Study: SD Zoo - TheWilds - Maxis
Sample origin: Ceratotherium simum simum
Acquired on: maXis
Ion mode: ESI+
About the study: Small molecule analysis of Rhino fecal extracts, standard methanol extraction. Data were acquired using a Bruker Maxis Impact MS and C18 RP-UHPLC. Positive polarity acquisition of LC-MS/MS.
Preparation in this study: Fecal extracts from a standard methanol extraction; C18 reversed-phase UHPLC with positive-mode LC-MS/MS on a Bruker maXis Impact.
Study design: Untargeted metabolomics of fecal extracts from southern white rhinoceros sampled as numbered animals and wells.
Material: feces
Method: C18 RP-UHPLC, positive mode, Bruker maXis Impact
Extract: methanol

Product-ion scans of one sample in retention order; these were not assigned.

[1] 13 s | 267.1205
248.981 51
222.986 45
221.981 61
220.982 335
219.984 294
218.983 999
202.972 93
201.976 125
200.973 250
194.986 39
192.987 165
191.989 146
190.989 487
184.961 97
183.965 145
182.963 255
181.006 60
174.976 39
173.980 59
172.978 112
164.992 108
163.994 59
162.994 328
156.970 41
155.968 73
154.968 113
153.005 38
144.982 90
140.973 82
139.975 40
138.972 121
128.968 37
127.973 36
126.973 144
116.988 41
108.963 90

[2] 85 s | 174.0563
156.964 123
150.010 65
146.059 319
129.055 66
128.049 999
98.977 60
90.904 144

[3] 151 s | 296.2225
296.222 999
278.207 45
252.198 139
237.106 59
234.187 78
195.116 61
179.130 68
135.106 92
134.095 92
105.071 56

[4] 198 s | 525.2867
525.286 999
523.254 53
523.185 38
509.276 174
507.265 122
491.270 42
337.151 36
320.145 55
319.143 241
318.133 41
317.126 246
302.133 39
301.133 179
300.127 37
299.117 111
295.062 35
285.123 55
283.122 257
283.065 52
281.134 95
281.105 98
279.117 78
277.102 34
273.146 34
267.118 36
265.141 55
265.109 112
255.126 63
243.067 72
237.112 33
209.080 47
207.060 31
163.041 31
149.061 38
137.060 31
123.042 33

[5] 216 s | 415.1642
415.165 75
413.245 43
281.088 52
265.085 21
264.082 78
263.080 703
263.036 12
247.074 16
246.073 79
245.070 999
229.060 14
228.063 79
227.058 441
215.054 11
210.053 20
209.080 13
209.049 207
207.053 17
191.059 14
189.043 35
182.117 19
179.103 11
171.030 23
153.021 23
128.072 11

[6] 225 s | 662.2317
314.110 20
313.107 96
297.102 29
296.101 199
295.097 999
285.113 27
277.087 14
268.106 38
267.102 216
253.087 11
249.090 37
225.091 12
221.097 14

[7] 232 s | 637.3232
637.324 345
635.338 22
635.145 20
601.212 18
575.046 18
554.151 19
533.112 34
513.236 17
512.241 107
470.266 55
469.258 184
468.250 37
457.144 20
353.113 19
346.182 41
345.174 223
344.174 999
343.165 368
329.156 22
327.134 25
322.148 18
321.140 45
313.120 18
305.150 70
303.135 36
289.155 21
287.137 68
271.145 55
267.102 18
233.146 21
230.999 18
123.039 22

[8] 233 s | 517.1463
517.143 999
515.283 76
514.343 72
514.269 57
501.115 99
473.161 172
456.168 61
387.072 52
337.125 57
328.224 55
315.166 57
313.159 80
311.053 60
263.098 56
246.117 57
245.100 57
244.098 545
205.122 64
192.075 58
161.057 87
123.048 68
120.083 74

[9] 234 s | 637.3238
635.312 22
515.257 203
514.253 580
512.242 28
494.192 29
472.278 25
471.268 254
470.266 999
469.256 56
456.203 24
383.179 32
367.210 23
346.185 106
345.182 729
344.173 199
343.162 57
334.066 45
333.064 173
329.155 92
325.197 53
325.163 78
325.127 22
324.153 23
323.179 24
323.144 56
319.148 21
311.082 21
305.148 49
303.131 32
287.141 73
285.160 21
245.126 20
208.094 31
193.080 28
180.099 36
170.082 30

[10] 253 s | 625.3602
623.031 236
622.028 999
593.335 19
558.016 43
541.009 25
540.006 117
477.989 50
475.994 26
468.250 22
455.988 22
415.972 21
413.975 19
393.972 28
351.960 13
331.954 17
289.945 11
287.950 11

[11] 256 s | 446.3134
446.308 112
444.210 37
405.108 44
384.284 46
371.090 40
337.137 44
333.212 44
332.210 107
312.175 44
297.084 37
291.187 44
284.185 37
260.186 81
250.110 44
249.092 38
215.173 37
199.108 36
182.083 56
161.100 38
160.097 999
157.101 41
149.096 62
147.115 51
143.090 39
142.087 201
139.009 38
136.062 213
135.117 43
135.080 47
133.060 38
130.087 42
112.075 49
107.085 39
107.049 52
101.060 63
84.081 49

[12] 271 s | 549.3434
549.345 392
547.298 21
427.272 15
426.275 70
425.267 229
425.193 10
424.260 147
407.242 11
352.246 15
333.092 12
302.189 31
301.187 220
300.183 999
299.176 526
297.136 12
291.166 12
217.123 11
195.098 11
179.071 17
157.014 12
123.043 10
121.063 15

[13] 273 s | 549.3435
549.346 273
547.353 77
547.290 42
427.279 23
426.274 82
425.263 158
424.263 106
311.126 20
302.198 29
301.186 150
300.184 999
299.176 339
271.116 23
266.173 24
257.165 26
161.094 24
153.088 19
149.060 25
137.060 33
125.095 24
123.080 18

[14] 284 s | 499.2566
499.252 104
497.277 62
497.244 54
445.081 28
386.267 32
323.135 38
307.127 29
306.132 82
305.127 999
295.148 45
289.122 29
288.121 29
287.116 539
271.095 34
270.111 90
269.105 340
255.119 45
251.095 83
237.111 67
231.092 34
195.099 49
191.069 54
185.123 31
181.083 31
177.089 29
173.132 32
171.117 29
151.111 31
147.113 29
145.103 57
137.060 29
123.044 55
121.101 68
119.084 36
109.065 37
93.068 36

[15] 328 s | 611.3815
593.373 35
513.313 28
512.318 70
494.304 75
395.233 61
367.248 28
366.246 300
365.244 999
330.206 48
319.238 35
248.166 88
247.141 51
244.139 32
243.134 414
237.106 28
230.155 43
220.149 37
219.148 181
213.130 81
209.078 33
198.133 29
197.131 134
191.162 123
190.160 700
187.148 44
185.132 58
176.089 28
173.132 29
165.102 48
161.131 38
147.118 50
145.101 33
131.086 30
121.086 47
120.081 280
109.103 37

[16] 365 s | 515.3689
515.370 999
513.350 115
513.285 39
512.321 35
295.153 29
269.139 34
253.139 29
249.107 30
197.077 30
196.079 30
195.103 60
181.082 46
163.078 39
123.081 32
123.042 52

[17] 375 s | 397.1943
379.317 577
333.196 592
331.215 711
301.215 562
237.106 895
223.094 637
209.076 814
207.101 666
123.040 999
121.099 770

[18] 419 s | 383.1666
295.151 388
275.238 744
255.119 454
229.194 391
221.187 353
215.180 615
201.166 419
197.080 332
195.102 363
183.064 559
179.067 360
175.147 828
165.058 430
164.082 465
163.146 325
161.133 653
159.114 332
149.134 391
147.116 912
145.102 601
137.057 349
135.117 458
133.101 622
123.119 353
123.081 800
123.041 573
122.068 363
121.100 839
121.063 957
119.086 374
117.071 388
109.099 465
107.086 999
105.069 685
95.085 370
93.070 325

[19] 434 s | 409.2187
407.199 219
368.271 196
277.140 161
259.205 172
223.097 226
217.158 999
203.143 907
193.078 180
189.132 367
179.072 299
171.031 152
161.097 142
159.119 202
149.136 142
147.115 152
131.086 148
123.042 228
95.087 208

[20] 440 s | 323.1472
323.146 585
267.121 193
235.131 255
186.222 999
139.006 295
137.062 196
123.081 327

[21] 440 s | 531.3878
531.386 999
255.125 49
253.094 31
239.127 33
235.131 31
197.077 57
181.085 58
137.057 53
123.039 61

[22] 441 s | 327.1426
255.121 293
238.115 432
197.079 482
186.221 999
183.062 285
155.116 282
123.080 285
123.042 510
109.102 482
99.048 293
97.064 367
77.004 339

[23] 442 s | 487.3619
487.360 999
267.111 37
255.123 49
223.099 56
197.079 31
179.069 50
171.034 35
149.097 53
137.056 35
133.101 174
121.061 37

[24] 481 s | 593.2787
593.277 999
591.494 47
591.426 38
591.292 48
561.261 34
535.267 40
534.260 109
533.256 236
461.228 55
345.179 34
329.160 46
295.150 31
283.117 28
279.118 36
255.121 75
181.083 84
139.112 28
123.079 46
123.043 66

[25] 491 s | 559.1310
559.135 999
557.252 95
427.224 74
309.172 56
297.128 87
291.146 64
281.135 74
269.134 61
255.122 77
251.121 116
239.127 89
239.090 69
237.113 79
223.096 105
211.092 129
207.099 125
197.080 165
195.099 98
181.083 97
165.053 64
123.043 125
121.064 65
109.068 55
107.086 67

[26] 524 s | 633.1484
633.149 999
631.448 31
631.327 93
357.071 41
329.156 123
327.142 52
325.164 31
313.164 52
311.151 52
301.056 35
299.067 31
297.150 35
269.138 39
255.124 125
251.123 37
242.849 30
237.113 53
226.952 36
225.066 35
211.095 34
209.081 36
207.100 31
205.041 52
197.078 55
195.098 39
193.084 40
183.061 39
181.083 44
137.057 31
132.987 32
123.042 72

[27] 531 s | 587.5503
587.551 999
385.185 41
381.190 42
342.157 48
329.164 97
313.170 58
311.144 102
309.172 52
295.146 43
293.139 53
271.114 59
269.134 45
267.118 58
255.119 120
251.126 48
248.885 65
237.106 72
235.133 55
211.090 80
209.074 51
200.955 48
197.082 86
195.101 50
193.086 56
181.083 182
165.052 40
137.057 60
123.079 48
123.042 178
97.064 46

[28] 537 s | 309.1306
309.134 692
307.154 537
253.132 311
251.130 581
251.086 577
237.109 999
209.076 292
207.099 451
205.084 396
193.081 322
181.084 318
179.065 466
177.086 340
169.043 366
164.080 303
130.125 344
123.042 511
121.101 348
121.061 351
102.090 940
97.103 281
88.077 326

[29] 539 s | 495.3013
495.300 999
493.286 29
493.229 43
437.219 30
381.187 27
369.192 33
367.176 28
309.169 45
309.127 41
307.152 40
293.134 34
279.118 49
267.125 53
251.124 94
237.112 116
223.095 69
221.112 50
219.097 30
211.092 28
209.122 34
209.076 56
207.099 26
195.099 42
193.080 85
191.070 39
181.083 40
181.053 27
179.107 36
179.067 65
177.088 60
158.963 35
149.053 27
137.056 76
123.042 53
122.035 28
97.065 29

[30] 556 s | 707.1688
707.167 999
705.487 31
499.264 22
401.208 30
399.195 24
398.188 29
397.177 33
383.198 26
367.169 27
357.069 39
356.069 27
345.152 38
329.160 29
327.175 28
309.163 25
295.152 29
271.112 43
269.132 24
255.119 62
253.139 27
253.097 24
251.123 25
251.091 24
237.107 41
223.091 23
216.922 21
211.093 28
209.078 65
197.078 69
195.094 26
184.889 29
181.085 30
179.102 36
137.057 42
123.041 27
95.047 22

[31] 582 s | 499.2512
499.254 304
497.269 260
497.222 104
369.186 123
353.196 115
311.148 142
309.170 140
295.153 215
293.170 130
293.139 151
269.132 115
267.119 127
255.119 494
253.105 108
251.124 306
237.111 581
235.131 293
223.093 341
221.116 125
211.096 114
209.076 266
197.079 183
195.099 229
193.083 232
184.889 163
183.064 195
181.084 695
179.106 151
179.067 248
177.088 113
165.051 171
163.072 139
139.073 141
137.057 317
123.042 999
121.063 189

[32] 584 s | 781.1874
781.188 999
779.394 41
778.424 52
441.197 47
437.210 69
427.189 45
425.214 59
423.201 64
421.232 43
411.197 39
401.184 49
385.180 35
381.186 48
369.198 46
367.213 35
353.156 39
329.161 64
309.170 52
293.138 38
279.157 34
271.115 48
255.119 85
253.105 42
251.126 53
237.106 39
226.953 97
219.022 35
216.922 81
209.075 77
200.953 34
197.080 79
193.083 69
191.029 37
181.082 42
137.057 105
123.045 77

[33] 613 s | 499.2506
499.251 286
497.260 219
369.182 173
351.179 158
325.164 174
311.147 177
309.166 286
309.132 155
295.151 502
293.173 208
283.114 153
267.122 145
255.120 419
253.102 280
251.127 301
239.088 161
237.108 686
235.131 398
223.093 269
221.114 182
209.080 275
197.078 426
195.100 450
195.067 135
193.084 226
183.064 292
181.084 631
179.104 199
179.070 214
177.089 240
165.049 139
163.073 187
158.966 202
137.058 525
123.041 999
121.062 161

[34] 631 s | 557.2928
557.292 460
555.301 293
427.227 172
365.192 186
311.147 270
309.129 209
295.152 569
293.173 179
293.137 190
283.118 157
277.144 178
255.122 238
253.140 173
253.106 178
237.110 611
235.132 254
223.095 364
221.117 200
211.096 200
209.078 178
197.079 400
195.099 583
193.087 253
183.060 267
181.084 924
179.104 224
179.066 222
177.090 197
165.052 249
158.965 244
139.075 160
138.066 169
137.057 428
123.042 999
121.061 160
90.976 162

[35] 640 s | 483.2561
483.256 252
481.276 250
481.239 174
353.195 234
351.179 207
349.160 128
311.150 168
309.166 141
295.151 433
293.172 151
293.137 188
277.140 139
255.120 263
251.127 289
251.091 132
238.113 165
237.110 999
235.130 242
223.096 318
221.116 254
209.115 149
209.078 313
197.077 235
195.100 288
193.083 257
183.064 159
181.084 551
179.104 264
179.068 306
177.088 259
165.053 131
138.064 127
137.057 306
123.042 754
121.063 176
90.975 158

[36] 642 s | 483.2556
483.257 334
481.268 216
481.244 210
353.192 181
351.176 208
311.179 151
311.148 145
309.168 123
295.154 398
293.171 133
277.140 140
255.121 313
253.143 149
251.127 243
249.112 133
238.114 139
237.109 870
235.132 251
223.094 342
221.114 172
209.115 148
209.079 244
207.099 132
197.079 258
195.098 523
193.083 226
183.065 131
181.083 533
179.105 164
179.068 205
177.090 166
165.053 159
163.074 200
137.058 198
123.042 999
121.062 143

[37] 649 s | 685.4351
685.437 999
683.338 22
397.188 20
385.182 39
383.200 25
381.188 19
369.193 31
367.170 31
341.153 24
329.157 47
325.163 29
323.151 24
313.161 38
311.144 26
309.166 18
309.132 24
295.152 21
279.121 22
269.136 21
255.119 52
253.140 20
253.104 22
251.123 24
237.108 46
226.953 30
216.923 27
211.096 23
205.045 21
197.078 44
195.098 37
183.061 24
181.083 45
179.107 19
179.066 19
137.058 34
123.042 55

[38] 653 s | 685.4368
685.436 999
385.183 6
383.204 7
381.187 6
369.192 9
341.162 6
337.162 6
329.159 11
325.162 7
323.143 7
313.165 8
311.147 8
309.169 6
309.133 5
295.154 10
267.125 8
265.105 5
255.121 14
251.126 9
237.110 12
226.950 10
216.925 6
211.094 7
209.079 11
207.099 5
197.079 13
195.099 14
193.083 6
183.061 6
181.083 11
179.070 6
158.963 8
137.057 13
132.988 6
123.041 19
121.062 6

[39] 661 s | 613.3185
613.325 312
611.299 308
369.187 220
367.173 203
341.156 208
329.160 492
325.162 366
323.150 254
313.163 370
311.149 364
309.164 208
309.131 256
295.151 431
267.123 292
255.121 700
253.138 211
251.124 280
239.126 213
237.108 626
235.131 219
226.951 193
223.093 348
211.094 217
209.077 386
197.079 463
195.098 487
193.085 259
183.064 340
181.083 745
179.068 380
177.088 336
164.080 189
137.057 450
132.987 261
123.041 999
90.976 208

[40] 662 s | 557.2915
557.292 283
555.311 235
423.194 145
367.214 143
353.194 191
351.179 181
311.146 372
309.164 165
307.153 149
295.150 462
293.138 166
269.137 170
255.120 289
253.142 155
251.126 347
251.088 142
238.113 202
237.111 436
235.131 186
226.950 190
223.091 179
221.114 234
216.920 275
209.078 261
197.078 335
195.099 485
193.081 210
183.063 146
181.084 810
179.103 200
179.069 189
177.088 302
158.964 300
137.057 393
132.987 156
123.042 999
